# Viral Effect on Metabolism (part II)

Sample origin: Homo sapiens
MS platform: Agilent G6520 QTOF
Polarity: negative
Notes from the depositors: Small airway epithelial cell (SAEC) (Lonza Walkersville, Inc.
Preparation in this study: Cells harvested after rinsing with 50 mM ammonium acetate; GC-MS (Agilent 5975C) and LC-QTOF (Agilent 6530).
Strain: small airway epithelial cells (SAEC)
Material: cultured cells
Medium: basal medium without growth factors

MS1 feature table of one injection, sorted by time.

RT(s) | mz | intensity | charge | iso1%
665 | 380.976 | 1.2e3 | - | -
665 | 489.289 | 1.1e3 | - | -
666 | 267.093 | 2.6e3 | - | -
666 | 397.018 | 2.3e3 | - | -
666 | 309.101 | 1.2e3 | - | -
667 | 473.283 | 1.7e3 | - | -
667 | 591.332 | 1.2e3 | - | -
667 | 414.994 | 9.9e2 | - | -
668 | 251.062 | 2.9e3 | - | -
668 | 494.293 | 1.3e3 | - | -
668 | 417.269 | 1.1e3 | - | -
668 | 476.176 | 1.0e3 | - | -
668 | 214.941 | 1.0e3 | - | -
668 | 466.961 | 9.9e2 | - | -
669 | 163.050 | 1.3e3 | - | -
669 | 391.234 | 9.9e2 | - | -
670 | 339.038 | 1.7e3 | - | -
670 | 178.981 | 1.4e3 | - | -
670 | 177.984 | 1.2e3 | - | -
670 | 497.273 | 1.2e3 | - | -
670 | 498.271 | 1.1e3 | - | -
670 | 382.977 | 1.1e3 | - | -
670 | 418.253 | 9.8e2 | - | -
670 | 495.268 | 9.8e2 | - | -
671 | 261.127 | 1.2e3 | - | -
672 | 334.137 | 1.3e3 | - | -
672 | 376.905 | 1.0e3 | - | -
673 | 475.299 | 1.5e3 | - | -
673 | 368.981 | 9.9e2 | - | -
674 | 277.015 | 1.4e3 | - | -
674 | 474.269 | 1.1e3 | - | -
674 | 434.855 | 1.0e3 | - | -
676 | 134.973 | 2.2e3 | - | -
676 | 241.215 | 1.4e3 | - | -
676 | 325.188 | 1.0e3 | - | -
676 | 495.282 | 9.9e2 | - | -
677 | 325.021 | 1.7e3 | - | -
677 | 222.927 | 1.5e3 | - | -
678 | 245.044 | 1.0e3 | - | -
678 | 311.169 | 9.9e2 | - | -
679 | 244.906 | 2.8e3 | - | -
679 | 365.035 | 1.1e3 | - | -
680 | 132.996 | 1.3e3 | - | -
680 | 199.169 | 1.2e3 | - | -
680 | 435.279 | 1.1e3 | - | -
680 | 297.040 | 1.0e3 | - | -
681 | 205.053 | 2.0e3 | - | -
681 | 174.957 | 1.0e3 | - | -
682 | 325.028 | 1.4e3 | - | -
682 | 488.274 | 1.1e3 | - | -
682 | 325.191 | 1.0e3 | - | -
683 | 228.104 | 1.1e3 | - | -
684 | 230.987 | 2.4e3 | - | -
684 | 291.096 | 2.0e3 | - | -
684 | 334.141 | 1.2e3 | - | -
684 | 444.972 | 1.2e3 | - | -
684 | 475.293 | 1.2e3 | - | -
684 | 343.128 | 1.1e3 | - | -
684 | 908.053 | 1.0e3 | - | -
685 | 254.958 | 2.1e3 | - | -
685 | 430.974 | 1.4e3 | - | -
685 | 248.047 | 1.3e3 | - | -
686 | 275.104 | 1.6e3 | - | -
686 | 273.038 | 1.3e3 | - | -
686 | 258.922 | 1.0e3 | - | -
687 | 351.088 | 1.2e3 | - | -
687 | 368.980 | 1.0e3 | - | -
688 | 495.278 | 1.1e3 | - | -
689 | 608.382 | 1.2e3 | - | -
690 | 276.942 | 1.3e3 | - | -
690 | 502.252 | 1.2e3 | - | -
690 | 388.133 | 1.2e3 | - | -
690 | 474.257 | 1.1e3 | - | -
691 | 344.994 | 1.3e3 | - | -
691 | 497.277 | 1.3e3 | - | -
692 | 261.058 | 1.3e3 | - | -
692 | 665.335 | 1.1e3 | - | -
693 | 263.069 | 2.9e3 | - | -
693 | 472.247 | 1.6e3 | - | -
693 | 372.998 | 1.5e3 | - | -
693 | 417.268 | 1.4e3 | - | -
693 | 412.991 | 1.0e3 | - | -
694 | 203.056 | 2.2e3 | - | -
694 | 345.084 | 1.9e3 | - | -
694 | 663.354 | 1.8e3 | - | -
694 | 494.296 | 1.5e3 | - | -
694 | 388.136 | 1.3e3 | - | -
694 | 248.043 | 1.2e3 | - | -
695 | 325.025 | 1.7e3 | - | -
695 | 220.944 | 1.2e3 | - | -
695 | 302.946 | 1.1e3 | - | -
695 | 583.352 | 9.9e2 | - | -
696 | 225.081 | 1.8e3 | - | -
696 | 358.167 | 1.3e3 | - | -
697 | 516.286 | 1.2e3 | - | -
697 | 476.321 | 1.1e3 | - | -
698 | 305.027 | 1.8e3 | - | -
698 | 449.284 | 1.8e3 | - | -
698 | 165.018 | 1.6e3 | - | -
698 | 132.998 | 1.0e3 | - | -
